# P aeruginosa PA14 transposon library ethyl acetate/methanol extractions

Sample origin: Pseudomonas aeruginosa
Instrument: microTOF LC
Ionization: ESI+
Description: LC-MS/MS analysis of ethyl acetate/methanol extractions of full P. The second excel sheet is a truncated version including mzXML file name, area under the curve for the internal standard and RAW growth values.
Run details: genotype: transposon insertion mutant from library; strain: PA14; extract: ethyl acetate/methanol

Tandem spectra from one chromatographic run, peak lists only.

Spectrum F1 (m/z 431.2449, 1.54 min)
70.068 [16]
86.096 [8]
98.061 [7]
102.061 [7]
126.097 [5]
130.050 [6]
142.123 [9]
152.055 [7]
156.106 [8]
171.112 [8]
180.021 [6]
183.105 [5]
185.094 [5]
187.151 [5]
188.150 [10]
199.105 [18]
209.092 [7]
211.115 [8]
215.145 [5]
216.090 [7]
217.116 [100]
218.117 [8]
219.127 [7]
229.118 [5]
245.094 [5]
251.058 [5]
252.889 [6]
284.041 [7]
318.172 [6]
332.148 [10]
420.141 [5]

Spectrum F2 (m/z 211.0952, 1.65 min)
115.056 [10]
127.080 [18]
146.055 [14]
153.071 [12]
154.074 [14]
168.066 [100]
169.075 [12]
170.071 [11]
182.088 [13]
183.097 [27]
184.089 [8]
196.061 [60]
197.067 [30]

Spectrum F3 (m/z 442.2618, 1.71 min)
86.098 [16]
87.053 [4]
136.086 [3]
147.072 [5]
169.133 [4]
173.133 [5]
174.068 [3]
183.150 [4]
184.104 [4]
185.163 [20]
197.138 [4]
202.140 [3]
203.102 [5]
204.097 [4]
211.147 [9]
212.105 [8]
213.084 [18]
214.122 [3]
215.141 [7]
216.096 [3]
226.117 [7]
227.099 [5]
230.110 [100]
231.120 [17]
232.118 [5]
233.061 [3]
244.128 [22]
273.073 [3]
311.072 [3]
312.152 [3]
325.157 [4]
327.165 [3]
331.164 [9]
336.203 [5]
375.088 [3]
411.174 [3]

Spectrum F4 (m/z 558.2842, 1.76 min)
134.064 [7]
155.080 [8]
173.127 [23]
183.010 [7]
191.082 [7]
191.152 [7]
198.125 [14]
201.123 [8]
209.083 [10]
211.060 [7]
213.167 [7]
217.124 [9]
226.118 [100]
230.137 [10]
231.119 [9]
237.088 [8]
243.110 [13]
244.093 [15]
245.116 [10]
258.977 [8]
281.020 [9]
288.171 [9]
290.122 [8]
296.168 [10]
302.132 [10]
320.176 [7]
326.181 [8]
330.049 [11]
338.134 [8]
341.151 [41]
358.174 [45]
359.169 [8]
379.124 [8]
382.133 [9]
440.182 [10]
440.275 [9]

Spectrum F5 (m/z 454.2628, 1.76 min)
70.065 [9]
114.060 [6]
116.070 [6]
125.076 [5]
129.104 [19]
130.058 [6]
139.085 [5]
166.064 [5]
169.141 [6]
180.075 [19]
193.096 [5]
211.128 [7]
212.135 [6]
213.009 [5]
213.118 [11]
215.137 [100]
216.145 [7]
223.094 [5]
226.079 [6]
229.148 [5]
230.122 [6]
233.091 [6]
240.133 [9]
254.141 [7]
261.125 [10]
268.187 [8]
269.075 [6]
278.132 [6]
293.170 [5]
309.184 [9]
319.162 [8]
337.169 [6]
356.185 [6]
386.444 [6]
396.102 [7]
407.216 [6]

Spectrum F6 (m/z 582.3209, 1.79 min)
70.068 [5]
84.079 [4]
116.090 [5]
129.102 [95]
130.104 [5]
155.088 [5]
169.133 [5]
183.113 [4]
194.125 [4]
195.074 [7]
198.097 [5]
212.106 [5]
215.140 [100]
216.136 [18]
226.156 [11]
239.152 [6]
240.130 [43]
256.082 [5]
257.148 [5]
292.177 [4]
332.148 [5]
334.149 [5]
343.236 [24]
344.242 [5]
350.178 [4]
351.161 [27]
352.171 [8]
368.190 [30]
382.220 [7]
448.225 [5]
465.236 [12]
466.253 [5]
483.265 [5]
564.322 [12]
565.300 [8]
582.326 [55]

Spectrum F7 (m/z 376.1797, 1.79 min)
84.047 [31]
86.101 [24]
88.039 [10]
97.079 [10]
102.055 [12]
125.071 [42]
129.063 [11]
132.101 [17]
136.042 [10]
151.090 [14]
153.100 [23]
155.086 [10]
181.093 [30]
199.072 [36]
201.125 [12]
203.098 [16]
211.147 [11]
212.080 [10]
215.105 [9]
217.085 [11]
227.061 [16]
227.137 [21]
229.155 [100]
233.117 [11]
239.140 [75]
240.143 [17]
247.132 [21]
250.109 [12]
263.098 [10]
267.132 [26]
279.132 [10]
281.105 [9]
294.176 [12]
312.192 [91]
313.182 [22]
361.171 [10]

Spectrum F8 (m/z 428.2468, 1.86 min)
70.065 [6]
86.097 [13]
98.061 [3]
110.072 [4]
130.054 [3]
147.076 [41]
157.132 [5]
167.150 [3]
183.102 [3]
185.123 [6]
195.112 [3]
198.124 [3]
199.067 [2]
200.094 [3]
201.101 [2]
203.101 [4]
210.200 [3]
211.079 [2]
217.112 [4]
224.109 [2]
226.124 [3]
227.104 [21]
229.145 [3]
230.115 [3]
244.129 [100]
245.131 [23]
260.117 [3]
268.939 [2]
275.121 [2]
285.041 [2]
293.104 [2]
298.168 [3]
314.166 [6]
324.150 [3]
357.245 [3]
367.144 [3]

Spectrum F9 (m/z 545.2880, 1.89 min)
85.048 [9]
120.080 [9]
140.071 [7]
148.063 [15]
169.133 [7]
171.092 [8]
181.101 [15]
182.045 [7]
185.096 [19]
186.098 [7]
195.076 [8]
201.125 [7]
202.119 [11]
203.105 [7]
212.104 [9]
215.137 [100]
216.131 [10]
217.144 [7]
230.112 [95]
231.119 [13]
235.113 [8]
244.127 [28]
245.074 [7]
253.070 [8]
272.155 [7]
289.134 [8]
296.124 [7]
298.166 [21]
314.136 [17]
316.189 [31]
321.147 [7]
331.155 [13]
332.153 [33]
348.206 [11]
387.221 [9]
426.247 [7]

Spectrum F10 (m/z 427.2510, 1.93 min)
70.068 [18]
126.054 [14]
130.050 [7]
134.057 [8]
147.075 [9]
153.070 [13]
153.126 [9]
155.114 [8]
156.074 [7]
157.130 [8]
167.149 [9]
181.080 [7]
183.149 [23]
184.152 [23]
185.094 [7]
193.140 [7]
197.129 [44]
199.103 [11]
203.107 [9]
207.005 [7]
211.136 [13]
217.116 [100]
218.118 [7]
226.184 [7]
227.105 [7]
229.117 [10]
231.119 [9]
233.061 [9]
235.131 [16]
244.136 [24]
245.116 [12]
314.169 [82]
315.156 [13]
380.241 [7]
392.974 [7]
401.281 [10]

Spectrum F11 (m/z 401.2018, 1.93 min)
70.069 [6]
72.083 [13]
88.037 [7]
100.040 [5]
113.075 [6]
116.070 [33]
122.100 [9]
128.066 [6]
133.062 [7]
136.057 [7]
158.057 [7]
159.075 [75]
170.088 [6]
173.096 [10]
183.156 [6]
184.086 [6]
186.127 [6]
187.071 [100]
188.076 [9]
197.123 [7]
200.094 [6]
204.073 [8]
215.138 [19]
216.155 [6]
221.141 [6]
226.165 [7]
235.119 [6]
237.088 [6]
241.112 [10]
242.110 [7]
244.163 [6]
264.131 [10]
283.096 [7]
287.068 [8]
299.081 [6]
302.220 [6]

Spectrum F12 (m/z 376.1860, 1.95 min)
70.065 [23]
86.098 [12]
114.053 [9]
116.068 [27]
121.060 [7]
136.077 [62]
153.102 [32]
155.078 [23]
156.085 [9]
165.077 [12]
169.105 [7]
173.089 [8]
181.100 [44]
182.105 [7]
188.060 [9]
197.120 [11]
199.103 [9]
213.117 [10]
217.112 [15]
220.140 [8]
227.140 [13]
229.153 [56]
230.161 [9]
233.129 [100]
234.125 [7]
235.142 [10]
239.145 [19]
249.158 [7]
253.081 [9]
261.121 [9]
279.132 [35]
294.181 [18]
295.163 [13]
306.107 [8]
312.189 [48]
347.136 [7]

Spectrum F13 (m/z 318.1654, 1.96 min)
70.065 [11]
84.081 [16]
85.084 [9]
86.098 [14]
120.082 [10]
125.069 [29]
129.100 [19]
132.086 [8]
135.092 [8]
147.111 [9]
153.100 [18]
154.111 [8]
159.064 [16]
163.079 [8]
173.130 [15]
177.066 [9]
181.098 [20]
185.111 [8]
186.127 [14]
201.077 [9]
202.971 [9]
203.123 [9]
209.129 [12]
211.143 [11]
216.127 [46]
217.130 [10]
227.116 [35]
232.089 [8]
244.165 [23]
246.143 [9]
254.127 [14]
255.110 [17]
267.112 [9]
300.176 [100]
301.175 [16]
316.204 [11]

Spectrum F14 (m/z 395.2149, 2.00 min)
70.068 [25]
101.069 [11]
110.074 [58]
136.079 [11]
155.092 [97]
156.090 [11]
159.106 [11]
166.058 [12]
176.078 [16]
197.130 [40]
207.118 [19]
209.091 [18]
211.143 [11]
213.120 [19]
217.116 [86]
226.117 [17]
232.079 [11]
233.121 [16]
235.116 [32]
248.116 [33]
249.095 [33]
250.099 [15]
261.114 [12]
264.069 [12]
266.125 [100]
267.136 [22]
268.124 [15]
276.174 [14]
300.145 [21]
302.157 [12]
303.172 [15]
322.184 [24]
328.139 [32]
339.188 [14]
345.168 [35]
363.180 [18]

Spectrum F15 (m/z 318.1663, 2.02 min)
70.066 [21]
84.083 [6]
120.082 [15]
121.051 [5]
125.077 [15]
126.069 [5]
129.101 [13]
130.069 [20]
135.096 [6]
143.085 [9]
147.114 [11]
151.085 [6]
153.101 [21]
156.078 [7]
158.060 [7]
165.067 [5]
181.097 [19]
182.086 [5]
184.072 [5]
187.120 [5]
203.116 [8]
205.110 [5]
209.115 [5]
217.134 [17]
226.157 [9]
227.117 [58]
228.124 [15]
244.168 [37]
245.169 [9]
254.132 [5]
255.114 [22]
283.149 [7]
300.171 [100]
301.171 [26]
302.175 [8]
310.150 [7]

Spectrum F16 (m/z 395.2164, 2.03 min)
70.068 [10]
110.073 [81]
150.073 [12]
155.092 [37]
166.063 [15]
168.098 [12]
169.131 [17]
176.081 [15]
181.093 [13]
183.154 [16]
193.102 [21]
199.105 [12]
200.111 [11]
207.102 [18]
209.100 [19]
217.124 [10]
221.101 [22]
225.064 [11]
226.126 [10]
235.119 [10]
244.170 [10]
245.120 [17]
246.113 [10]
248.107 [22]
249.105 [26]
252.093 [13]
266.125 [100]
267.127 [22]
276.172 [13]
314.176 [14]
318.012 [11]
327.156 [17]
328.158 [14]
334.183 [12]
345.166 [51]
348.200 [10]

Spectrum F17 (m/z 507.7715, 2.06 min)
70.065 [10]
101.068 [7]
110.070 [15]
155.096 [15]
181.096 [12]
183.149 [8]
191.083 [20]
195.111 [9]
199.109 [8]
208.107 [15]
217.118 [100]
218.121 [25]
235.118 [20]
237.115 [31]
246.117 [12]
249.098 [12]
266.127 [34]
286.138 [7]
295.154 [7]
300.146 [11]
314.171 [78]
315.171 [11]
327.149 [8]
328.181 [19]
328.683 [9]
337.696 [9]
339.202 [10]
345.172 [23]
346.152 [27]
363.180 [32]
364.180 [11]
446.210 [17]
473.223 [16]
474.214 [27]
475.213 [17]
491.237 [21]

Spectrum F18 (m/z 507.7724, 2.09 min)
70.065 [12]
110.072 [28]
155.093 [13]
180.116 [15]
181.098 [9]
191.083 [22]
195.111 [6]
208.109 [13]
209.097 [11]
213.123 [7]
215.137 [8]
217.119 [100]
218.120 [7]
226.122 [9]
235.121 [14]
237.115 [21]
246.123 [17]
249.097 [9]
266.126 [28]
267.125 [7]
272.142 [9]
296.158 [15]
300.144 [10]
314.170 [74]
315.176 [12]
328.183 [20]
337.192 [6]
345.162 [16]
346.150 [29]
363.180 [29]
364.186 [11]
446.217 [11]
473.223 [13]
474.211 [28]
475.217 [7]
491.238 [8]

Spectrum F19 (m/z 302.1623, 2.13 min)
70.066 [76]
72.079 [21]
84.042 [28]
85.042 [12]
91.058 [21]
98.061 [10]
110.072 [19]
115.083 [19]
119.051 [17]
121.059 [12]
124.110 [13]
130.051 [63]
136.075 [71]
137.071 [18]
147.078 [39]
148.073 [12]
153.133 [10]
159.102 [11]
169.131 [100]
170.141 [21]
175.044 [14]
197.130 [91]
198.128 [10]
202.109 [10]
204.089 [10]
211.110 [10]
220.175 [10]
227.098 [40]
231.099 [9]
233.130 [64]
234.136 [12]
235.148 [13]
236.126 [10]
244.128 [50]
261.122 [14]
277.090 [11]

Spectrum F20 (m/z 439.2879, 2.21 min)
70.068 [7]
84.040 [14]
87.100 [6]
116.070 [14]
120.082 [9]
159.090 [7]
167.116 [8]
169.133 [11]
173.085 [7]
183.148 [99]
183.217 [7]
196.062 [6]
200.144 [7]
209.092 [7]
211.142 [52]
212.103 [7]
213.123 [16]
214.151 [7]
222.090 [7]
226.102 [8]
229.157 [100]
231.108 [7]
233.139 [7]
237.127 [6]
241.148 [7]
244.151 [7]
254.127 [8]
265.095 [6]
285.170 [8]
313.166 [8]
316.083 [8]
326.209 [61]
327.212 [22]
328.210 [7]
341.212 [8]
421.788 [8]

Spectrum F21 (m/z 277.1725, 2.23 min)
70.066 [92]
84.047 [35]
86.046 [6]
86.097 [32]
92.077 [5]
98.060 [14]
111.091 [7]
115.085 [8]
126.054 [9]
130.052 [42]
136.094 [5]
137.076 [16]
147.075 [49]
151.125 [9]
163.087 [5]
165.142 [7]
167.130 [9]
169.134 [97]
181.106 [9]
183.150 [100]
184.146 [16]
194.126 [9]
195.112 [6]
197.129 [26]
198.133 [7]
202.082 [5]
209.156 [7]
211.145 [60]
212.144 [17]
213.083 [6]
227.105 [29]
241.162 [7]
244.130 [23]
245.130 [6]
264.206 [14]
275.142 [5]

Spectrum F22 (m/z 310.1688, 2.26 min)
70.067 [31]
84.084 [5]
98.061 [4]
104.053 [19]
115.090 [5]
116.070 [4]
120.084 [36]
121.085 [4]
129.103 [7]
130.086 [14]
147.112 [38]
148.112 [4]
150.073 [4]
165.112 [4]
170.063 [4]
172.114 [4]
177.075 [4]
183.152 [4]
185.059 [4]
186.099 [4]
195.112 [5]
196.119 [5]
209.130 [13]
211.134 [3]
217.134 [43]
218.137 [10]
226.153 [22]
227.141 [9]
244.166 [100]
245.155 [8]
246.161 [4]
256.123 [6]
263.131 [5]
265.137 [4]
300.171 [17]
301.177 [7]

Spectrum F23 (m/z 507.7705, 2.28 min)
70.067 [41]
110.079 [23]
155.096 [28]
180.113 [20]
181.102 [28]
182.102 [15]
191.078 [26]
195.112 [26]
208.108 [50]
215.139 [37]
217.118 [100]
218.126 [18]
219.130 [18]
229.156 [27]
235.124 [23]
237.117 [35]
238.125 [32]
244.167 [15]
246.116 [20]
249.094 [20]
262.136 [26]
263.134 [14]
266.123 [51]
301.147 [16]
302.161 [21]
312.194 [65]
314.175 [96]
328.173 [22]
345.166 [15]
346.154 [29]
363.182 [42]
391.216 [16]
446.216 [20]
448.260 [18]
473.229 [25]
474.212 [30]

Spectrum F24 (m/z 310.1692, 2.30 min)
70.067 [26]
84.081 [26]
91.052 [2]
98.061 [2]
104.053 [12]
110.069 [2]
120.081 [46]
121.087 [4]
122.086 [2]
129.103 [13]
130.087 [18]
131.012 [2]
140.819 [2]
147.114 [75]
148.116 [7]
151.091 [5]
153.105 [5]
158.090 [3]
181.105 [4]
203.112 [2]
209.129 [7]
217.135 [47]
218.137 [10]
226.154 [23]
227.142 [9]
244.165 [100]
245.154 [5]
254.132 [2]
255.115 [7]
272.149 [2]
282.159 [2]
300.168 [21]
301.178 [3]

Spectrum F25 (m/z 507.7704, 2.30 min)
110.073 [17]
120.084 [29]
167.117 [24]
181.098 [16]
183.150 [54]
191.080 [20]
207.128 [16]
209.103 [16]
215.141 [19]
217.121 [100]
229.154 [55]
230.158 [21]
233.101 [20]
235.121 [35]
238.129 [26]
244.162 [71]
245.157 [23]
248.110 [17]
249.085 [18]
250.100 [16]
266.125 [51]
272.137 [20]
302.166 [18]
314.168 [85]
328.152 [18]
345.172 [35]
346.170 [20]
351.200 [30]
363.176 [32]
376.168 [35]
442.218 [20]
446.216 [22]
473.227 [30]
474.210 [24]
476.257 [22]
491.235 [21]

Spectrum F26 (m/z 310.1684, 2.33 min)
70.066 [27]
84.086 [8]
85.084 [3]
98.061 [3]
103.059 [3]
104.052 [18]
120.082 [20]
121.081 [5]
123.095 [3]
125.069 [5]
129.102 [14]
130.088 [11]
131.092 [2]
137.070 [3]
147.114 [38]
148.116 [5]
153.110 [3]
154.074 [3]
155.112 [3]
163.087 [3]
169.142 [2]
175.093 [3]
181.099 [3]
181.994 [3]
197.139 [4]
201.136 [3]
209.128 [6]
217.134 [30]
218.138 [10]
226.156 [21]
227.139 [4]
228.096 [2]
244.165 [100]
245.164 [15]
286.162 [3]
300.168 [21]

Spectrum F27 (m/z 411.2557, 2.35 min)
70.068 [11]
91.058 [7]
98.099 [10]
112.111 [16]
116.073 [7]
120.129 [10]
126.076 [9]
136.079 [7]
140.064 [7]
141.144 [9]
142.138 [8]
153.104 [100]
154.103 [11]
169.135 [49]
170.056 [8]
181.097 [27]
193.070 [9]
195.108 [8]
197.125 [34]
200.148 [8]
205.102 [9]
213.115 [8]
214.118 [7]
215.141 [53]
216.141 [11]
218.091 [7]
244.162 [19]
251.119 [7]
252.170 [9]
253.092 [7]
255.043 [11]
280.160 [7]
298.175 [67]
312.197 [10]
328.164 [8]
361.202 [7]

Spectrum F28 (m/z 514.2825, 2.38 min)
70.068 [8]
72.081 [5]
84.040 [4]
158.144 [4]
159.075 [17]
169.137 [6]
183.148 [5]
187.075 [7]
195.098 [6]
210.098 [4]
211.079 [4]
212.105 [3]
217.109 [5]
228.141 [3]
229.154 [100]
230.158 [7]
243.129 [7]
244.144 [5]
245.138 [4]
247.095 [4]
254.148 [3]
258.140 [6]
261.744 [4]
271.120 [5]
284.123 [9]
285.124 [5]
286.137 [3]
302.146 [7]
303.169 [3]
314.658 [3]
319.151 [3]
383.193 [8]
384.305 [3]
415.221 [13]
424.188 [3]
510.525 [3]

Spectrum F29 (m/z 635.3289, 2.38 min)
70.066 [4]
116.070 [4]
126.064 [2]
132.079 [4]
181.097 [3]
195.112 [4]
209.095 [3]
211.139 [3]
217.119 [45]
218.123 [4]
226.122 [3]
227.119 [3]
244.128 [15]
245.120 [5]
259.084 [3]
268.164 [4]
269.164 [2]
294.183 [3]
296.163 [8]
314.172 [100]
315.173 [11]
322.187 [4]
323.168 [3]
328.169 [3]
341.179 [43]
342.175 [8]
391.240 [3]
409.266 [3]
419.220 [4]
420.218 [5]
423.244 [3]
427.260 [3]
472.231 [5]
546.808 [2]
598.208 [2]
617.313 [4]

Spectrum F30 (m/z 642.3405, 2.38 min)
71.064 [8]
86.099 [14]
171.112 [8]
181.058 [7]
183.113 [7]
185.164 [17]
198.124 [25]
201.129 [11]
213.087 [9]
213.156 [20]
214.169 [7]
217.115 [9]
226.118 [68]
227.124 [8]
229.124 [11]
230.123 [8]
258.107 [15]
266.137 [8]
268.177 [7]
312.154 [53]
313.164 [11]
324.181 [7]
330.165 [25]
331.173 [7]
342.194 [7]
355.158 [48]
357.176 [12]
374.176 [8]
375.183 [7]
385.163 [7]
411.235 [8]
455.216 [25]
456.209 [7]
472.239 [100]
473.236 [17]
542.312 [9]
